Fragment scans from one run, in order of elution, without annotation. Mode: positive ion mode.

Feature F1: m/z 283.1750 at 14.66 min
ion 55.053: 64
ion 56.058: 77
ion 87.043: 85
ion 109.098: 60
ion 135.082: 20
ion 137.093: 88
ion 145.062: 72
ion 159.079: 18
ion 189.095: 21
ion 201.124: 64
ion 211.131: 77
ion 258.293: 49
ion 267.001: 31
ion 267.210: 100

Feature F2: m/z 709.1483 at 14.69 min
ion 226.059: 4
ion 439.805: 16
ion 524.983: 9
ion 634.430: 7
ion 671.841: 3
ion 693.397: 5
ion 709.150: 100

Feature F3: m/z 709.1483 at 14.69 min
ion 87.043: 86
ion 211.020: 3
ion 314.283: 35
ion 343.018: 24
ion 359.063: 24
ion 467.209: 52
ion 663.397: 36
ion 693.147: 21
ion 709.151: 100

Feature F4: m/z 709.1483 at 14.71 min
ion 175.133: 18
ion 305.865: 15
ion 390.752: 25
ion 397.239: 3
ion 480.256: 15
ion 511.476: 12
ion 693.383: 7
ion 709.148: 100

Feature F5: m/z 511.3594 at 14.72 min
ion 73.065: 9
ion 133.086: 5
ion 177.113: 2
ion 183.176: 2
ion 240.006: 6
ion 280.074: 6
ion 283.262: 9
ion 298.309: 2
ion 298.969: 3
ion 299.005: 7
ion 313.951: 4
ion 313.970: 3
ion 331.207: 2
ion 372.954: 6
ion 446.967: 8
ion 495.400: 8
ion 511.360: 100

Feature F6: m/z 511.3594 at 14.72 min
ion 73.048: 67
ion 128.053: 55
ion 135.079: 15
ion 178.997: 76
ion 210.148: 57
ion 227.196: 68
ion 239.004: 54
ion 270.276: 78
ion 271.282: 49
ion 274.276: 23
ion 283.265: 100
ion 296.290: 55
ion 297.293: 22
ion 372.939: 25
ion 386.966: 67
ion 511.356: 88

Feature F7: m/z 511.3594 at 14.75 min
ion 89.058: 16
ion 115.076: 20
ion 133.085: 53
ion 177.114: 18
ion 181.015: 17
ion 240.007: 24
ion 297.299: 8
ion 299.008: 9
ion 311.299: 5
ion 312.986: 10
ion 383.798: 17
ion 387.967: 19
ion 446.971: 16
ion 447.968: 5
ion 486.840: 27
ion 495.131: 5
ion 495.394: 6
ion 511.366: 100

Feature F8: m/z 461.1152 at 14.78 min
ion 59.032: 77
ion 73.047: 100
ion 92.055: 36
ion 95.085: 10
ion 111.044: 14
ion 119.084: 74
ion 148.108: 17
ion 150.042: 24
ion 192.003: 21
ion 207.033: 81
ion 208.029: 45
ion 210.036: 38
ion 252.983: 21
ion 281.950: 34
ion 314.943: 8
ion 372.931: 5
ion 400.946: 13
ion 446.377: 13

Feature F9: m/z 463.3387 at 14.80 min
ion 71.087: 7
ion 81.071: 3
ion 127.076: 5
ion 133.084: 2
ion 195.015: 10
ion 196.012: 15
ion 231.211: 2
ion 352.216: 9
ion 358.782: 1
ion 389.076: 1
ion 463.343: 100

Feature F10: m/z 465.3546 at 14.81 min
ion 73.048: 8
ion 89.061: 17
ion 101.100: 19
ion 337.238: 8
ion 385.295: 2
ion 422.209: 13
ion 465.358: 100

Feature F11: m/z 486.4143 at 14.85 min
ion 72.082: 15
ion 89.059: 100
ion 161.115: 29
ion 235.114: 26
ion 358.153: 17
ion 359.154: 13
ion 419.029: 15
ion 440.253: 31
ion 453.957: 15

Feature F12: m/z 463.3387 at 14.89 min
ion 57.070: 100
ion 72.089: 22
ion 121.067: 25
ion 184.072: 44
ion 254.188: 25
ion 315.956: 49
ion 385.697: 4
ion 385.955: 14
ion 433.898: 67

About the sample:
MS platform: 6545 Q-TOF LC/MS
Study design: Prefractions and HPLC fractions from four Tolypocladium fungal species were analysed by LC-MS and molecular networking to find peptaibols and related peptides such as tolypocladamide. The runs include methanol blanks and successive fractionation steps of T. inflatum.
Run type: blank
Project: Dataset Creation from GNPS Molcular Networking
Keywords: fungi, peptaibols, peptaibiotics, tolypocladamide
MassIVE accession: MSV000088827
